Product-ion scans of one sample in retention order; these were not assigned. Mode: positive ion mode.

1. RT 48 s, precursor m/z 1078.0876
(157.0818, 100),(158.0830, 12),(261.1036, 9),
(365.1574, 13),(599.7944, 13),(658.8406, 6),
(663.6824, 10),(905.4111, 11),(945.0087, 6),
(1047.1145, 4)

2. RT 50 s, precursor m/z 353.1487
(96.9968, 33),(112.9886, 25),(131.0007, 44),
(157.0830, 26),(189.0467, 48),(219.0506, 100),
(220.0570, 30),(292.9934, 24),(307.1418, 43),
(353.1440, 23)

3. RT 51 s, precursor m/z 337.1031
(74.9451, 37),(195.8768, 4),(224.0317, 31),
(258.2911, 24),(277.8635, 39),(279.2288, 15),
(315.9463, 27),(316.8916, 36),(321.9035, 26),
(337.1049, 100)

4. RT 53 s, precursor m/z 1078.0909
(157.0827, 100),(158.0871, 40),(401.7292, 14),
(533.8705, 14),(706.9882, 18),(882.7977, 10),
(891.8867, 15),(943.9890, 12),(1056.9485, 13),
(1057.0391, 9)

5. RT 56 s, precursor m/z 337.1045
(182.8792, 17),(217.1117, 16),(219.0428, 16),
(241.0312, 13),(247.1945, 16),(293.2152, 13),
(298.9930, 14),(301.1859, 14),(319.1487, 16),
(337.1033, 100)

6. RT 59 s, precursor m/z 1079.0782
(113.9769, 14),(135.0434, 17),(157.0831, 100),
(158.0880, 15),(159.0879, 17),(591.7892, 16),
(656.7541, 15),(813.6056, 16),(857.2197, 13),
(862.3322, 12)

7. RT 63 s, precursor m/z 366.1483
(230.9238, 61),(266.0965, 85),(269.0397, 100),
(313.9328, 87),(317.7850, 79),(319.3943, 71),
(331.1717, 61),(337.8113, 66),(345.6963, 66),
(364.1741, 84)

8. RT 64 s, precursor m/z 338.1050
(109.9210, 18),(113.0586, 95),(252.0278, 84),
(256.9078, 59),(326.9726, 100),(328.0244, 82),
(330.3102, 43),(333.3158, 95),(335.1242, 61),
(338.1022, 91)

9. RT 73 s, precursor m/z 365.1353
(258.7739, 19),(266.9735, 20),(295.8589, 17),
(301.2340, 31),(316.9088, 17),(349.1646, 22),
(350.2701, 21),(363.1628, 34),(363.1976, 23),
(365.1320, 100)

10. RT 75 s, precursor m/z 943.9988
(162.0082, 25),(383.4437, 21),(383.7633, 21),
(415.9022, 26),(597.8471, 20),(678.2272, 36),
(687.7199, 20),(711.2334, 29),(725.0209, 32),
(943.9911, 100)

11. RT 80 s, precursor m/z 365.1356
(164.9526, 19),(205.0889, 19),(275.0110, 28),
(279.1923, 27),(305.2516, 22),(311.2761, 23),
(361.7545, 19),(363.0958, 19),(363.1540, 29),
(365.1354, 100)

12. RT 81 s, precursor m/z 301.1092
(164.0897, 84),(213.9707, 84),(224.0109, 42),
(239.8155, 40),(258.2623, 78),(267.9668, 100),
(283.2007, 62),(285.2711, 56),(285.8799, 66)

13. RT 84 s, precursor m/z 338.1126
(82.1076, 41),(117.8792, 35),(153.0066, 41),
(245.1462, 76),(270.7991, 47),(295.0896, 100),
(311.0584, 76),(335.8389, 73)

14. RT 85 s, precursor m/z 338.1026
(91.9062, 78),(208.0036, 100),(251.0524, 44),
(278.2551, 76),(295.1955, 66),(299.3030, 80),
(318.8468, 88),(333.7484, 42),(336.1635, 74),
(336.4153, 50)

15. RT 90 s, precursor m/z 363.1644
(86.0936, 26),(222.1376, 27),(227.8487, 20),
(232.0840, 27),(233.0759, 22),(248.8965, 25),
(321.9244, 22),(339.2024, 29),(343.2540, 22),
(363.1615, 100)

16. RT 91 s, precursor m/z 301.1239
(165.1571, 30),(199.0709, 14),(219.0901, 34),
(258.9600, 14),(261.1008, 24),(282.9026, 22),
(283.1771, 24),(299.2617, 22),(301.1263, 100)

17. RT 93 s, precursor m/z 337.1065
(204.8981, 30),(224.1778, 26),(230.2168, 17),
(250.2901, 28),(272.0288, 28),(278.1425, 28),
(293.1782, 14),(337.1041, 100)

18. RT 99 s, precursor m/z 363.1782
(222.1588, 81),(248.8969, 81),(266.9187, 100),
(269.0789, 81),(280.2308, 44),(323.2333, 100),
(327.2103, 69),(338.0090, 65),(361.2965, 71)

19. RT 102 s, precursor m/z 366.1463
(197.1324, 98),(221.2638, 100),(262.2503, 65),
(274.9219, 65),(301.9916, 67),(306.6999, 83),
(341.2295, 70),(364.0218, 70),(364.1587, 76),
(364.2839, 83)

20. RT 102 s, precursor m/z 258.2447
(103.0719, 73),(124.9936, 55),(160.0156, 89),
(190.0708, 66),(203.0020, 63),(214.9150, 69),
(240.1454, 42),(256.0791, 76),(256.1938, 50),
(258.2469, 100)

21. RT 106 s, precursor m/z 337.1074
(151.0092, 100),(164.9220, 98),(217.8164, 77),
(250.8508, 98),(268.8701, 87),(271.0219, 79),
(300.9721, 83),(305.0604, 85),(315.1933, 92),
(317.0583, 100)

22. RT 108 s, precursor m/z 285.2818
(103.0699, 57),(112.0788, 54),(179.0720, 100),
(183.1299, 72),(225.2190, 48),(244.0257, 54),
(249.2488, 55),(250.8918, 42),(260.9562, 54),
(282.9831, 55)

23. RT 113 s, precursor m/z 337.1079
(209.9286, 14),(224.9652, 15),(234.9520, 13),
(293.1850, 30),(294.7445, 20),(300.8686, 21),
(319.1492, 15),(333.8868, 14),(335.2338, 18),
(337.1031, 100)

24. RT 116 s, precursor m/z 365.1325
(239.2394, 15),(251.9268, 18),(321.1647, 9),
(322.0749, 19),(322.2535, 10),(324.1572, 4),
(337.1678, 10),(349.3325, 14),(363.1595, 24),
(365.1369, 100)

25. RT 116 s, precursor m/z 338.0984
(175.8478, 53),(203.9019, 79),(225.9603, 55),
(252.7995, 32),(311.1777, 62),(319.2877, 92),
(328.6700, 100)

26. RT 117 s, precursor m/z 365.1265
(128.8931, 31),(193.1924, 26),(267.8983, 31),
(271.8645, 37),(273.0768, 27),(321.2039, 33),
(325.0859, 44),(325.1972, 50),(341.1448, 32),
(363.1624, 100)

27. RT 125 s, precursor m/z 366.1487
(215.9638, 54),(261.2134, 74),(273.1394, 87),
(277.9432, 80),(319.0993, 59),(339.2176, 59),
(342.1713, 56),(359.2451, 65),(364.1395, 100),
(364.1737, 65)

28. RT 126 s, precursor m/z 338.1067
(199.0934, 80),(233.0520, 100),(279.2255, 76),
(338.1031, 62)

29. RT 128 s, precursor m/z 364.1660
(126.9728, 100),(137.0770, 76),(148.0471, 70),
(163.0765, 98),(239.2270, 63),(323.1759, 59),
(334.8219, 67),(342.9079, 65),(359.2412, 80),
(364.1659, 96)

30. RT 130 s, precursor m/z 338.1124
(80.8714, 80),(81.0523, 73),(96.9675, 47),
(149.0951, 100),(158.9597, 76),(239.2361, 94),
(285.2876, 76)

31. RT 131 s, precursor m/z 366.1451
(135.0525, 39),(143.9970, 65),(238.1508, 55),
(307.2543, 42),(330.3645, 38),(334.9057, 59),
(336.4044, 48),(359.2337, 37),(363.1678, 37),
(364.1653, 100)

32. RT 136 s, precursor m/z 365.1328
(134.0989, 19),(274.8557, 16),(281.3145, 18),
(300.9131, 23),(318.1256, 19),(326.9258, 21),
(347.0408, 15),(363.1600, 40),(363.2359, 19),
(365.1346, 100)

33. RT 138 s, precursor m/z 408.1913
(182.9036, 55),(217.0826, 66),(222.8476, 87),
(234.9977, 56),(235.0861, 73),(340.6965, 73),
(341.3729, 100),(346.3110, 48),(368.2530, 48),
(379.0135, 58)

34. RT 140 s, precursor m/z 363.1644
(153.9755, 58),(250.0881, 100),(265.0227, 28),
(274.8159, 70),(303.1475, 53),(303.9763, 94),
(319.8922, 19)

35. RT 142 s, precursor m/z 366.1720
(180.9489, 53),(319.9169, 71),(326.2311, 53),
(341.0377, 82),(341.1810, 78),(348.0571, 57),
(360.4376, 100),(364.1724, 65)

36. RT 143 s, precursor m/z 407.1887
(286.8933, 18),(287.0282, 19),(309.0953, 21),
(348.1316, 22),(358.9166, 21),(366.2043, 24),
(370.8314, 26),(383.2328, 26),(405.3271, 18),
(407.1859, 100)

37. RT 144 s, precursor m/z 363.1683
(156.9960, 61),(168.8739, 61),(203.0700, 79),
(212.1983, 75),(233.0640, 100),(233.1582, 16),
(234.0953, 84),(296.0955, 67),(361.1904, 79)

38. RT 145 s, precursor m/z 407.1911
(182.8793, 26),(223.8617, 21),(284.1793, 22),
(313.9962, 21),(319.0884, 23),(365.4203, 23),
(365.9570, 31),(394.3984, 23),(404.9106, 26),
(407.1865, 100)

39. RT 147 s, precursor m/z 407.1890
(105.0351, 15),(127.0042, 12),(143.0384, 12),
(188.8925, 13),(303.8931, 13),(329.0596, 12),
(365.3708, 18),(366.1169, 12),(397.8804, 14),
(407.1875, 100)

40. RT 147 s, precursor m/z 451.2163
(135.1149, 76),(194.9585, 100),(256.8152, 54),
(341.0417, 43),(365.1312, 78),(385.9809, 13),
(394.7739, 50),(407.2850, 67),(432.1642, 70)

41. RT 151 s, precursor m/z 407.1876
(132.0027, 11),(212.0125, 10),(255.0668, 11),
(272.2581, 10),(303.1612, 13),(317.9336, 10),
(331.7656, 11),(342.2039, 10),(369.3226, 12),
(407.1852, 100)

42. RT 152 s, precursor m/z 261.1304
(94.9767, 20),(149.0464, 25),(153.0704, 21),
(186.9225, 19),(198.8377, 18),(216.9474, 24),
(227.0534, 22),(245.1802, 19),(259.1584, 17),
(261.1292, 100)

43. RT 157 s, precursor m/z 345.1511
(105.0350, 18),(163.0775, 32),(198.8265, 22),
(260.0724, 18),(301.1375, 25),(345.1491, 100)

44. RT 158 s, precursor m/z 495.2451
(91.0059, 33),(128.0607, 21),(190.8893, 13),
(247.0039, 13),(331.2116, 15),(365.1428, 17),
(387.3275, 9),(391.6719, 12),(434.9287, 22),
(495.2420, 100)

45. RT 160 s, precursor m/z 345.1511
(105.0289, 13),(131.0031, 14),(144.8148, 12),
(163.0738, 20),(250.8820, 13),(252.7233, 12),
(286.8462, 12),(301.0856, 10),(312.8896, 11),
(345.1519, 100)

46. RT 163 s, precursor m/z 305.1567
(116.0772, 21),(116.9151, 19),(120.9501, 18),
(141.1545, 16),(142.0308, 18),(144.0781, 16),
(163.1501, 4),(256.9140, 11),(269.0167, 14),
(305.1554, 100)

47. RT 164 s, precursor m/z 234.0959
(149.9373, 22),(169.9776, 37),(211.9868, 26),
(220.8554, 28),(222.1499, 39),(232.1687, 23),
(234.0946, 100)

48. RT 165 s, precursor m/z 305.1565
(103.9649, 10),(121.0224, 8),(160.1087, 6),
(224.8875, 7),(263.0857, 7),(270.0560, 10),
(278.1356, 9),(285.9135, 9),(295.9963, 8),
(305.1562, 100)

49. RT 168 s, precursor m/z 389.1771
(82.0821, 9),(112.9952, 13),(238.1847, 14),
(239.1286, 10),(305.8118, 10),(326.1779, 16),
(369.0900, 12),(373.0352, 9),(387.1789, 17),
(389.1803, 100)

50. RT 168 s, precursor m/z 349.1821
(165.0702, 19),(328.8542, 12),(347.1561, 15),
(349.1793, 100)

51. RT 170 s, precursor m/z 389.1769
(227.7710, 20),(277.0114, 18),(303.7511, 19),
(311.1917, 14),(327.7361, 18),(342.9891, 21),
(350.1960, 18),(379.0832, 18),(386.6501, 25),
(389.1748, 100)

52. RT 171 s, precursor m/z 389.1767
(217.0475, 9),(221.1395, 8),(224.1837, 7),
(231.7444, 8),(242.1111, 15),(285.0460, 10),
(308.7005, 10),(317.8349, 9),(352.2329, 8),
(389.1800, 100)

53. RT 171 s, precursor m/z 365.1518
(249.1451, 66),(337.7932, 77),(356.7410, 64),
(363.1490, 100),(363.2287, 91),(363.2742, 19)

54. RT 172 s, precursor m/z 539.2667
(292.9262, 12),(297.0660, 11),(401.8533, 11),
(452.2244, 10),(480.4688, 10),(481.9533, 12),
(498.4827, 10),(507.5085, 12),(520.3089, 11),
(539.2656, 100)

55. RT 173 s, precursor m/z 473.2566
(111.0467, 54),(111.9378, 45),(155.0744, 41),
(198.1399, 44),(199.0908, 41),(219.1169, 54),
(243.1118, 38),(323.1656, 43),(367.2000, 61),
(473.2512, 100)

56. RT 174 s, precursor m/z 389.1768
(135.0504, 12),(195.1284, 12),(275.1961, 19),
(282.3140, 7),(295.7261, 9),(301.0552, 11),
(368.8838, 7),(386.7288, 15),(387.2496, 10),
(389.1810, 100)

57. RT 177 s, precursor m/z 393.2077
(257.2621, 6),(302.8811, 7),(325.1470, 5),
(329.1682, 9),(352.8531, 11),(377.3259, 7),
(378.0144, 10),(393.2107, 100)

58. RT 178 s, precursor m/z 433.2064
(203.0387, 10),(251.8445, 13),(284.9515, 19),
(332.2337, 12),(357.3649, 14),(364.3443, 14),
(415.2690, 12),(423.9818, 14),(426.1115, 15),
(433.2070, 100)

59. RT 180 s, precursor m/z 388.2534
(133.0867, 21),(178.1222, 27),(218.8867, 22),
(221.1381, 44),(323.2295, 22),(325.9799, 22),
(327.1977, 24),(328.9550, 29),(371.2265, 100),
(388.2543, 36)

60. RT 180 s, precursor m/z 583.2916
(156.9910, 12),(411.9256, 10),(448.4518, 9),
(469.1270, 12),(481.5243, 15),(496.1781, 16),
(508.2163, 10),(538.8760, 9),(580.2684, 10),
(583.2932, 100)

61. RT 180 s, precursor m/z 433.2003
(184.8819, 20),(295.1954, 18),(313.8481, 16),
(314.0985, 17),(358.8300, 19),(372.2318, 16),
(399.8123, 15),(426.8925, 24),(431.1760, 18),
(433.2039, 100)

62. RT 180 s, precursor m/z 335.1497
(146.9376, 8),(254.7144, 9),(263.0049, 8),
(270.8644, 8),(270.8873, 9),(277.0941, 8),
(317.1324, 9),(317.7423, 9),(333.1994, 10),
(335.1499, 100)

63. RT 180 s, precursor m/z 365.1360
(133.0844, 14),(218.1541, 16),(226.0619, 9),
(240.9540, 19),(268.9678, 18),(269.1115, 14),
(306.0726, 19),(323.2403, 15),(363.2586, 17),
(365.1326, 100)

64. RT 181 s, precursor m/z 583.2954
(367.8177, 6),(372.0862, 7),(422.8846, 7),
(444.9858, 9),(453.2954, 5),(482.7746, 4),
(494.3137, 4),(519.3690, 5),(581.2810, 7),
(583.2922, 100)

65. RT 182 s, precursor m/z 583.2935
(341.2294, 6),(366.7762, 7),(375.2024, 6),
(390.8885, 9),(394.4816, 10),(403.4143, 9),
(462.7644, 14),(484.5165, 7),(580.2610, 7),
(583.2914, 100)

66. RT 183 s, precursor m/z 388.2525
(133.0847, 20),(221.1423, 24),(251.1565, 25),
(295.1476, 28),(310.0517, 23),(364.6523, 25),
(371.1652, 24),(371.2282, 100),(372.2315, 42),
(388.2561, 42)

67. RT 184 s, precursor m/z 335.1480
(114.9627, 10),(136.9022, 15),(220.9144, 19),
(237.0492, 10),(311.8731, 11),(317.1504, 11),
(322.2390, 9),(333.1303, 17),(333.2066, 11),
(335.1488, 100)

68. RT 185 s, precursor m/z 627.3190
(156.9487, 100),(221.0358, 83),(268.9614, 47),
(287.8519, 62),(298.1369, 42),(311.1953, 75),
(374.4241, 63),(452.4397, 67),(495.8813, 40),
(580.3359, 47)

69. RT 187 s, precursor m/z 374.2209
(101.0371, 31),(103.0219, 31),(123.0386, 31),
(145.0668, 31),(147.0463, 29),(233.1228, 45),
(234.1137, 31),(277.1508, 57),(321.1745, 100),
(322.1836, 30)

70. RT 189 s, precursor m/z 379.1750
(120.0238, 5),(173.1817, 5),(174.0025, 5),
(245.7417, 4),(316.6825, 6),(319.1738, 4),
(355.2024, 4),(364.8234, 4),(372.3933, 5),
(379.1744, 100)

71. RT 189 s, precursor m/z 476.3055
(133.0821, 33),(204.9520, 23),(222.1427, 21),
(226.8377, 20),(242.0149, 22),(267.2667, 20),
(315.6845, 19),(459.2827, 100),(460.2819, 51),
(476.3045, 45)

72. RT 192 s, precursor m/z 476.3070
(133.0847, 14),(177.1146, 21),(221.1375, 16),
(265.1691, 16),(309.1846, 13),(415.2545, 29),
(459.2751, 100),(460.2788, 22),(461.2732, 13),
(476.3072, 23)

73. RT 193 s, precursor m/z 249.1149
(135.0641, 42),(208.1471, 57),(209.0670, 8),
(210.0755, 30),(212.9266, 38),(228.9078, 21),
(229.1036, 22),(229.1548, 15),(249.1154, 100)

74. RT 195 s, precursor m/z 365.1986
(103.0194, 81),(117.0939, 88),(147.0511, 98),
(189.0899, 79),(208.8916, 71),(259.8994, 73),
(321.1719, 75),(323.1618, 88),(323.8026, 100),
(365.2000, 85)

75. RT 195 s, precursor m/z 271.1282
(149.9861, 16),(177.0111, 22),(199.0906, 20),
(229.2544, 16),(233.0672, 16),(251.2008, 14),
(263.9840, 16),(264.1231, 19),(269.1443, 14),
(271.1309, 100)

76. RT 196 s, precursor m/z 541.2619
(124.1428, 94),(242.0027, 91),(295.1888, 80),
(408.3264, 94),(408.8253, 96),(469.8907, 76),
(470.4475, 85),(488.8813, 70),(496.2184, 96),
(521.8986, 100)

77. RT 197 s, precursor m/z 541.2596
(250.9232, 17),(337.1130, 18),(397.0950, 17),
(443.4712, 15),(478.8944, 19),(480.8521, 19),
(489.5019, 21),(532.2849, 15),(539.2645, 8),
(541.2605, 100)

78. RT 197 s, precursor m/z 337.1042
(218.8780, 14),(229.8212, 13),(273.0078, 12),
(277.1142, 16),(286.9240, 20),(295.1852, 20),
(315.0341, 19),(318.0334, 14),(335.1498, 18),
(337.1027, 100)

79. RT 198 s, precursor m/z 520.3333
(133.0889, 35),(145.0210, 41),(177.1221, 38),
(221.1392, 38),(226.9305, 36),(264.9126, 47),
(503.3018, 85),(503.3791, 43),(507.5209, 37),
(520.3268, 100)

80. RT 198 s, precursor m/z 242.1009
(86.1084, 23),(113.0649, 24),(132.9971, 19),
(155.0344, 31),(194.9967, 25),(211.0863, 30),
(223.0295, 55),(233.0918, 23),(234.0921, 23),
(242.1007, 100)

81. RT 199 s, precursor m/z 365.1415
(137.0117, 17),(173.8711, 18),(191.0734, 15),
(243.0904, 17),(257.2842, 13),(269.2387, 16),
(307.1529, 19),(339.2283, 13),(363.2737, 17),
(365.1366, 100)

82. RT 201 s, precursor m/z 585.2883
(406.0568, 18),(427.9376, 21),(466.9051, 21),
(481.5460, 17),(504.0697, 17),(526.6422, 19),
(537.4307, 20),(559.9057, 20),(583.3182, 22),
(585.2871, 100)

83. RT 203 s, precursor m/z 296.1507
(102.1182, 10),(161.0569, 12),(212.9991, 11),
(221.1303, 10),(240.8921, 9),(250.9955, 9),
(257.2401, 8),(258.2428, 12),(279.1870, 10),
(296.1502, 100)

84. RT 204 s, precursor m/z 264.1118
(145.0186, 38),(195.0225, 24),(208.0782, 26),
(234.0831, 27),(241.0374, 18),(255.1020, 62),
(257.1056, 32),(262.0826, 24),(262.1309, 24),
(264.1089, 100)

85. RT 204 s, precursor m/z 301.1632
(107.9661, 31),(140.0430, 30),(189.0321, 26),
(200.0099, 24),(204.8807, 42),(205.8558, 31),
(260.9688, 33),(276.2698, 31),(301.1647, 100)

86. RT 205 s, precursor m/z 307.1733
(166.0537, 33),(166.0870, 59),(175.0991, 30),
(177.1153, 34),(188.1031, 100),(197.0039, 32),
(210.1162, 45),(232.1344, 57),(285.1582, 35),
(307.1777, 77)

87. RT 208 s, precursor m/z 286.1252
(155.0345, 26),(169.0369, 30),(186.0692, 32),
(201.9399, 24),(233.0915, 25),(234.0862, 23),
(255.9548, 23),(266.1453, 25),(277.1248, 23),
(286.1239, 100)

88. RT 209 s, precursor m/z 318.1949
(149.0620, 32),(177.1133, 53),(195.1171, 27),
(199.1214, 56),(219.1313, 29),(221.1417, 25),
(243.1465, 31),(309.1026, 26),(311.1215, 24),
(318.1945, 100)

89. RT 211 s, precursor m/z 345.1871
(105.0339, 14),(118.9035, 14),(158.9699, 12),
(231.9624, 10),(263.0695, 11),(291.1266, 14),
(313.1294, 15),(322.1354, 15),(338.7668, 9),
(345.1853, 100)

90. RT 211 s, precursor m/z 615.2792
(235.0892, 9),(245.0433, 10),(280.7074, 8),
(442.9349, 10),(475.9459, 9),(509.8241, 8),
(597.2570, 8),(598.2852, 10),(613.3934, 8),
(615.2744, 100)

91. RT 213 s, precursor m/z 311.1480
(198.0950, 12),(198.9897, 9),(199.1217, 12),
(231.9172, 9),(237.9821, 9),(238.1295, 10),
(271.2547, 9),(293.1714, 9),(304.1609, 11),
(311.1467, 100)

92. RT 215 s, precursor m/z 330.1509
(158.1752, 11),(174.0680, 8),(196.0884, 9),
(217.7838, 10),(233.0657, 9),(298.2776, 9),
(301.6766, 10),(302.1780, 8),(321.1436, 26),
(330.1513, 100)

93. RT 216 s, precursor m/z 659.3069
(187.8598, 22),(234.0769, 22),(275.0734, 19),
(288.9806, 19),(313.1925, 17),(447.7270, 19),
(587.6415, 20),(641.2977, 20),(657.3795, 17),
(659.2979, 100)

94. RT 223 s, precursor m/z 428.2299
(129.0898, 4),(221.1295, 4),(254.1366, 3),
(411.2650, 5),(417.2404, 17),(417.7397, 6),
(418.2532, 5),(424.6749, 4),(426.7076, 3),
(428.2311, 100)

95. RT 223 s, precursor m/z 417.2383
(188.1031, 23),(210.1117, 35),(232.1290, 34),
(254.1395, 31),(340.9389, 18),(384.2235, 18),
(395.2335, 32),(395.7146, 22),(406.2440, 34),
(417.2364, 100)

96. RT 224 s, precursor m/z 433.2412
(244.1284, 16),(399.2062, 42),(399.6995, 34),
(400.1975, 15),(401.1854, 29),(407.6773, 24),
(408.6927, 18),(410.1888, 100),(410.6883, 41),
(433.2404, 56)

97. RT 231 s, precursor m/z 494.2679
(146.0922, 24),(240.1179, 22),(245.0717, 23),
(265.1562, 23),(473.2213, 62),(473.7286, 28),
(474.7228, 23),(484.2811, 22),(491.7913, 57),
(494.2726, 100)

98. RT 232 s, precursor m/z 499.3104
(129.0919, 19),(133.0873, 20),(221.1634, 14),
(461.9520, 14),(465.2373, 32),(473.2155, 24),
(473.7242, 14),(474.7305, 14),(476.2288, 100),
(476.7305, 28)

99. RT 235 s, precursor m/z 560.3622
(173.1195, 14),(177.1084, 31),(221.1516, 17),
(224.1542, 14),(265.1633, 13),(310.1994, 13),
(366.9370, 16),(377.3226, 17),(543.3381, 52),
(560.3654, 100)

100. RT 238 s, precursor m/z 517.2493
(189.0954, 94),(195.0479, 83),(266.0905, 92),
(409.2120, 89),(432.0536, 87),(463.8020, 87),
(476.9156, 100),(483.2477, 94),(488.7588, 98),
(512.2682, 98)

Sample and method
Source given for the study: Homo sapiens
MS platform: maXis
Project: 3D molecular analysis of skin surface -man -Woman. MS/MS Data
